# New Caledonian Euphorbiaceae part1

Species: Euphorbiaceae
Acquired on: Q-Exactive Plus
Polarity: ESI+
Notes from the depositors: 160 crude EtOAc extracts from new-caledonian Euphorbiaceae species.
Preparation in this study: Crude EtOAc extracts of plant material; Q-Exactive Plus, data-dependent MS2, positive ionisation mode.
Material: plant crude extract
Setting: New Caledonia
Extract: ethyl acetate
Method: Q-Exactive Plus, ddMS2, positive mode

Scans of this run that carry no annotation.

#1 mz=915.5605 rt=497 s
m/z 531.241:0.05,533.257:0.04,548.242:0.09,549.250:1.00,550.253:0.20,577.245:0.17,593.274:0.06,608.263:0.12,609.270:0.38,610.274:0.10.

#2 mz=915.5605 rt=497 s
m/z 521.260:0.06,548.241:0.11,549.249:1.00,550.253:0.55,551.256:0.07,577.244:0.17,578.248:0.09,608.262:0.12,609.270:0.41,610.274:0.22.

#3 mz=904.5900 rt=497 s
m/z 561.247:0.59,562.252:1.00,563.257:0.95,564.266:0.63,565.271:0.44,574.252:0.20,575.255:0.24,579.288:0.20,624.287:0.38,625.292:0.26.

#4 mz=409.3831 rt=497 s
m/z 81.070:0.65,95.086:1.00,107.086:0.55,109.101:0.94,121.101:0.55,123.117:0.48,135.117:0.60,149.132:0.62,163.148:0.40,191.179:0.45.

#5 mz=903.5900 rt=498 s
m/z 560.241:0.19,561.247:0.78,562.252:1.00,563.260:0.53,564.268:0.50,565.272:0.16,574.253:0.23,578.284:0.21,623.284:0.25,624.289:0.33.

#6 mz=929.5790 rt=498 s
m/z 475.212:0.09,535.234:0.11,549.249:0.37,591.260:0.56,592.264:0.14,607.256:0.09,608.263:0.56,609.270:1.00,610.274:0.19,651.281:0.12.

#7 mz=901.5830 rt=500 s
m/z 517.260:0.12,560.242:0.40,561.249:1.00,562.253:0.22,563.265:0.53,573.249:0.27,577.281:0.21,591.260:0.11,622.279:0.17,623.286:0.35.

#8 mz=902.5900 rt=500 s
m/z 560.242:0.33,561.249:1.00,562.252:0.47,563.264:0.49,564.268:0.26,573.249:0.20,577.280:0.18,622.279:0.13,623.285:0.30,624.289:0.18.

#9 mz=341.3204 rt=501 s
m/z 69.070:0.43,81.070:1.00,95.086:0.90,107.086:0.41,109.101:0.72,121.101:0.52,123.117:0.48,135.117:0.40,149.132:0.37,161.133:0.33.

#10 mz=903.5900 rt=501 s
m/z 560.241:0.22,561.248:0.87,562.253:1.00,563.261:0.53,564.269:0.51,565.271:0.16,574.253:0.25,578.284:0.21,623.284:0.25,624.289:0.33.

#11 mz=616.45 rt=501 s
m/z 81.070:0.03,89.060:0.01,95.086:0.02,107.086:0.02,109.102:0.01,119.086:0.01,121.101:0.02,133.102:0.02,331.173:0.02,616.448:1.00.

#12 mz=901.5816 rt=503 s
m/z 517.259:0.12,560.242:0.35,561.249:1.00,562.253:0.22,563.265:0.49,564.268:0.12,573.249:0.25,577.281:0.18,622.278:0.15,623.286:0.33.

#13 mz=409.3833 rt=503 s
m/z 81.070:0.67,95.086:0.98,107.086:0.56,109.101:1.00,121.101:0.66,123.117:0.54,135.117:0.59,149.132:0.66,163.148:0.42,191.179:0.51.

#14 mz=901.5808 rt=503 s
m/z 517.258:0.14,560.241:0.32,561.249:1.00,562.253:0.50,563.265:0.51,564.268:0.27,573.250:0.21,577.280:0.16,623.285:0.33,624.289:0.16.

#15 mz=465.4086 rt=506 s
m/z 69.070:0.43,81.070:0.75,93.070:0.45,95.086:1.00,107.086:0.65,109.101:0.80,121.101:0.77,133.101:0.46,135.117:0.50,161.132:0.49.

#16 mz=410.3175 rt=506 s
m/z 69.071:0.20,81.070:0.50,95.086:0.41,107.086:0.19,109.102:0.31,121.101:0.23,151.075:1.00,189.091:0.24,191.107:0.31,203.107:0.26.

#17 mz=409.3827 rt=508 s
m/z 69.070:0.36,81.070:0.70,95.086:1.00,107.086:0.45,109.101:0.93,121.101:0.49,123.117:0.49,135.117:0.50,149.132:0.57,191.179:0.37.

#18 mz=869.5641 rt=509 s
m/z 81.071:0.05,95.086:0.05,459.218:0.12,460.225:0.06,519.238:0.05,533.256:0.98,534.259:0.23,592.269:0.29,593.277:1.00,594.280:0.23.

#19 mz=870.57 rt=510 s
m/z 67.055:0.07,81.071:0.11,95.086:0.09,459.219:0.13,460.225:0.10,533.257:0.95,534.259:0.55,592.270:0.28,593.277:1.00,594.281:0.53.

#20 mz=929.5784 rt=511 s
m/z 548.242:0.08,549.250:1.00,550.254:0.21,591.261:0.06,608.264:0.34,609.271:0.88,610.275:0.18,869.667:0.05.

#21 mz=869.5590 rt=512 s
m/z 459.217:0.11,460.224:0.06,519.238:0.05,533.255:0.98,534.258:0.21,592.268:0.29,593.276:1.00,594.279:0.22.

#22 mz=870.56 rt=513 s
m/z 459.218:0.12,460.222:0.11,461.231:0.07,533.254:0.98,534.257:0.54,535.261:0.06,592.267:0.25,593.274:1.00,594.278:0.58,595.281:0.06.

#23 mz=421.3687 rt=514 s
m/z 57.071:0.38,69.070:0.45,71.086:0.28,81.070:0.36,83.086:0.35,95.086:0.44,97.101:0.26,109.101:0.29,139.075:1.00,403.357:0.31.

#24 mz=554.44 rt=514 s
m/z 69.071:0.57,81.070:0.69,95.086:0.83,105.070:0.57,109.102:0.57,119.086:1.00,121.101:0.69,123.117:0.61,133.101:0.53,145.101:0.62.

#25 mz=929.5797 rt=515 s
m/z 531.239:0.10,547.234:0.10,548.241:0.10,549.250:1.00,550.253:0.20,575.229:0.20,591.262:0.06,608.263:0.34,609.271:0.87,610.274:0.16.

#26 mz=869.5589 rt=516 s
m/z 459.218:0.11,460.224:0.06,519.239:0.04,533.255:0.96,534.258:0.20,592.268:0.28,593.276:1.00,594.279:0.19.

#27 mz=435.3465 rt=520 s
m/z 93.070:0.19,105.070:0.05,107.086:0.37,121.065:0.12,133.101:0.50,135.117:0.18,153.054:0.05,161.096:0.46,179.106:1.00,180.109:0.07.

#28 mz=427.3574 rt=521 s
m/z 69.070:0.44,81.070:0.50,95.086:1.00,107.086:0.54,109.101:0.85,121.101:0.59,123.117:0.42,135.117:0.40,137.132:0.40,165.091:0.93.

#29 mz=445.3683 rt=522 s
m/z 57.071:0.53,69.070:0.73,71.086:0.33,81.070:0.46,83.086:0.58,95.086:0.44,97.101:0.41,109.101:0.30,139.075:1.00,165.091:0.32.

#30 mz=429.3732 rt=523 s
m/z 57.071:0.35,69.071:0.32,71.086:0.33,81.070:0.41,95.086:0.40,109.102:0.27,121.102:0.22,165.091:1.00,175.112:0.27,311.295:0.37.

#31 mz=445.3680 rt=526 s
m/z 57.071:0.75,69.070:1.00,71.086:0.62,81.070:0.50,83.086:0.76,95.086:0.62,137.060:0.67,139.075:0.61,165.091:0.86,179.070:0.96.

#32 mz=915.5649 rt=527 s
m/z 531.241:0.10,548.244:0.11,549.251:1.00,550.254:0.21,559.235:0.07,577.244:0.24,608.265:0.14,609.272:0.36,637.267:0.10,855.687:0.07.

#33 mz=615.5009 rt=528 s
m/z 81.071:0.54,89.060:1.00,93.070:0.31,95.086:0.56,107.086:0.30,109.102:0.37,121.102:0.34,133.086:0.35,133.101:0.30,135.117:0.28.

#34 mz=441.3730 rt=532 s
m/z 69.070:0.32,81.070:0.46,95.086:1.00,107.086:0.51,109.101:0.90,121.101:0.52,123.117:0.50,133.101:0.43,135.117:0.43,137.132:0.55.

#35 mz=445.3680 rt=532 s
m/z 57.071:0.66,69.070:0.82,71.086:0.52,81.070:0.44,83.086:0.61,95.086:0.47,97.102:0.46,137.060:0.38,139.075:1.00,177.091:0.90.

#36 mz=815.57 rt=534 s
m/z 189.091:0.08,461.233:0.05,462.236:0.09,463.239:0.04,507.282:0.04,508.280:0.09,534.262:0.12,535.268:0.69,536.272:1.00,537.276:0.33.

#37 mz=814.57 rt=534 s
m/z 447.218:0.04,461.233:0.09,462.238:0.06,507.277:0.08,508.280:0.04,534.262:0.27,535.270:1.00,536.273:0.53,537.276:0.05.

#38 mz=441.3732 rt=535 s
m/z 63.943:0.33,81.071:0.42,95.086:1.00,107.086:0.46,109.102:0.86,121.102:0.55,123.117:0.47,133.101:0.38,135.117:0.46,137.133:0.51.

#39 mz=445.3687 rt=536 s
m/z 57.071:0.51,69.070:0.74,71.086:0.38,81.070:0.42,83.086:0.52,95.086:0.43,97.101:0.41,109.101:0.32,139.075:1.00,165.055:0.26.

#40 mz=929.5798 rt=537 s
m/z 531.239:0.27,548.242:0.14,549.250:0.85,550.253:0.16,559.233:0.13,591.260:0.37,608.263:0.47,609.270:1.00,610.275:0.22,651.280:0.11.

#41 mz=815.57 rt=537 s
m/z 189.091:0.05,448.220:0.05,461.234:0.04,462.237:0.08,507.281:0.05,508.280:0.09,534.262:0.13,535.269:0.71,536.273:1.00,537.277:0.30.

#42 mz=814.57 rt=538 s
m/z 447.217:0.05,461.233:0.08,462.238:0.06,507.278:0.08,508.280:0.04,534.263:0.25,535.270:1.00,536.273:0.51,537.276:0.05.

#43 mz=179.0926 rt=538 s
m/z 56.014:0.18,68.050:0.06,95.061:0.27,97.040:0.16,110.072:0.08,136.087:0.08,137.082:1.00,138.102:0.05,162.102:0.06,179.093:0.12.

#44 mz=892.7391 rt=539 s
m/z 67.055:0.36,81.070:1.00,93.070:0.76,95.086:0.73,105.070:0.48,107.086:0.78,109.101:0.56,119.086:0.59,121.101:0.55,147.117:0.45.

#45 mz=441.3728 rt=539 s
m/z 69.070:0.44,81.070:0.56,95.086:1.00,107.086:0.58,109.101:0.88,121.101:0.62,123.117:0.71,133.101:0.50,135.117:0.56,137.132:0.52.

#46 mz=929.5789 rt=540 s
m/z 531.238:0.13,535.232:0.10,548.240:0.10,549.248:0.62,550.251:0.13,591.259:0.34,608.261:0.45,609.269:1.00,610.272:0.21,651.280:0.10.

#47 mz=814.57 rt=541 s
m/z 447.218:0.04,461.233:0.08,462.237:0.04,507.278:0.09,534.263:0.25,535.270:1.00,536.274:0.50,537.277:0.07.

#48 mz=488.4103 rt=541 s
m/z 57.071:0.13,71.086:0.11,81.070:0.05,85.102:0.07,149.096:0.07,165.091:1.00,166.094:0.07,177.091:0.14,191.107:0.07,205.123:0.05.

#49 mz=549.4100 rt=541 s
m/z 81.070:0.53,93.070:0.71,95.086:0.49,105.070:0.60,107.086:0.74,119.086:1.00,121.101:0.90,131.086:0.50,133.101:0.58,145.101:0.76.

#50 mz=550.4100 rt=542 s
m/z 81.070:0.46,93.070:0.72,95.086:0.48,105.070:0.57,107.086:0.67,119.086:1.00,121.101:0.72,131.086:0.53,133.101:0.48,145.101:0.70.

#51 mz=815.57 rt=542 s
m/z 448.219:0.04,461.232:0.04,462.237:0.09,507.283:0.04,508.280:0.08,534.262:0.12,535.268:0.69,536.273:1.00,537.276:0.32.

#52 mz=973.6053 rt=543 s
m/z 475.212:0.08,535.234:0.14,548.242:0.10,549.250:0.69,550.253:0.12,591.260:0.22,607.257:0.09,608.263:0.67,609.271:1.00,610.275:0.15.

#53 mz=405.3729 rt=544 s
m/z 57.071:0.41,71.086:0.38,139.075:1.00,153.091:0.34,167.107:0.52,181.122:0.81,195.138:0.69,209.154:0.59,223.169:0.35,405.373:0.54.

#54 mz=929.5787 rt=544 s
m/z 531.239:0.14,548.242:0.10,549.250:0.56,550.252:0.10,591.260:0.45,592.265:0.13,608.262:0.47,609.270:1.00,610.275:0.21,651.281:0.22.

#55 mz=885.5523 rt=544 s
m/z 519.240:0.05,547.234:1.00,548.237:0.21,607.255:0.20,608.258:0.05.

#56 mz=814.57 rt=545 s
m/z 447.218:0.05,461.234:0.08,462.238:0.06,507.278:0.08,534.263:0.22,535.270:1.00,536.274:0.50,537.277:0.05.

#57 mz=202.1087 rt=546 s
m/z 79.030:0.04,120.056:0.15,145.101:0.04,159.116:0.05,161.082:1.00,162.087:0.05,179.092:0.08,202.109:0.13.

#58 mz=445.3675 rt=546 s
m/z 57.071:0.61,69.070:0.81,71.086:0.45,81.070:0.48,83.086:0.56,95.086:0.46,97.102:0.42,139.075:0.41,165.091:1.00,179.070:0.64.

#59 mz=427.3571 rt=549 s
m/z 69.070:0.37,83.086:0.13,95.086:0.07,97.101:0.07,149.096:0.08,164.083:0.06,165.091:1.00,177.091:0.08,191.106:0.08,205.122:0.13.

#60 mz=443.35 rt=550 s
m/z 57.070:0.24,64.023:0.32,69.070:0.75,81.070:0.50,83.086:0.44,95.086:0.53,97.101:0.26,109.101:0.40,123.117:0.27,165.091:1.00.
